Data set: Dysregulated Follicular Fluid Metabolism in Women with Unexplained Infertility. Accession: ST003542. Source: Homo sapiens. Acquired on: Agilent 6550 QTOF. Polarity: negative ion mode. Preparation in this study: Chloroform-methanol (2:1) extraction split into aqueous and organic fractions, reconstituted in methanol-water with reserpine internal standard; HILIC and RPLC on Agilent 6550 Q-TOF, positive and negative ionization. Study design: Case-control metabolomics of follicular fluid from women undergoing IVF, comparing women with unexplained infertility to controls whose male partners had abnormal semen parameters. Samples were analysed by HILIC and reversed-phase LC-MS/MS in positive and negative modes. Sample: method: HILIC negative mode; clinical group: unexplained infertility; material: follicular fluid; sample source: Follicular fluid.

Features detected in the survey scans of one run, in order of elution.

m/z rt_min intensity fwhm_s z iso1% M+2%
289.0001 16.20 6.4e2 19 - - -
142.9932 16.20 5.9e2 35 - - -
293.1781 16.20 5.5e2 58 - - -
224.9997 16.20 5.4e2 25 - - -
308.0999 16.20 5.2e2 14 - - -
164.9971 16.20 5.2e2 36 - - -
315.0115 16.20 5.2e2 17 - - -
315.9044 16.20 4.9e2 59 - - -
320.9759 16.20 4.6e2 10 - - -
368.8823 16.20 3.6e2 19 - - -
366.8865 16.24 9.1e2 26 - - -
231.0053 16.24 8.2e2 36 - - -
260.9973 16.24 8.1e2 38 - - -
318.8874 16.24 6.6e2 47 - - -
495.2980 16.24 6.5e2 36 - - -
196.9046 16.24 6.3e2 12 - - -
198.9990 16.24 6.1e2 30 - - -
336.9969 16.24 5.8e2 21 - - -
145.0139 16.24 5.6e2 58 - - -
147.0088 16.24 5.5e2 30 - - -
270.9820 16.24 5.3e2 33 - - -
137.8912 16.24 5.3e2 64 - - -
281.2497 16.24 5.0e2 40 - - -
391.2854 16.24 4.7e2 24 - - -
362.9986 16.24 4.4e2 28 - - -
271.0202 16.24 4.4e2 29 - - -
375.0102 16.24 3.9e2 21 - - -
126.9049 16.24 3.9e2 16 - - -
357.9933 16.24 2.8e2 33 - - -
180.9902 16.29 8.6e2 30 - - -
345.0877 16.29 7.5e2 51 - - -
360.9986 16.29 5.6e2 20 - - -
330.9982 16.29 5.2e2 14 - - -
334.9980 16.29 4.7e2 20 - - -
433.0107 16.29 4.2e2 21 - - -
433.0498 16.29 3.5e2 23 - - -
387.0276 16.35 9.8e2 30 - - -
190.8915 16.35 8.8e2 17 - - -
278.9296 16.35 8.6e2 63 - - -
262.9973 16.35 8.4e2 27 - - -
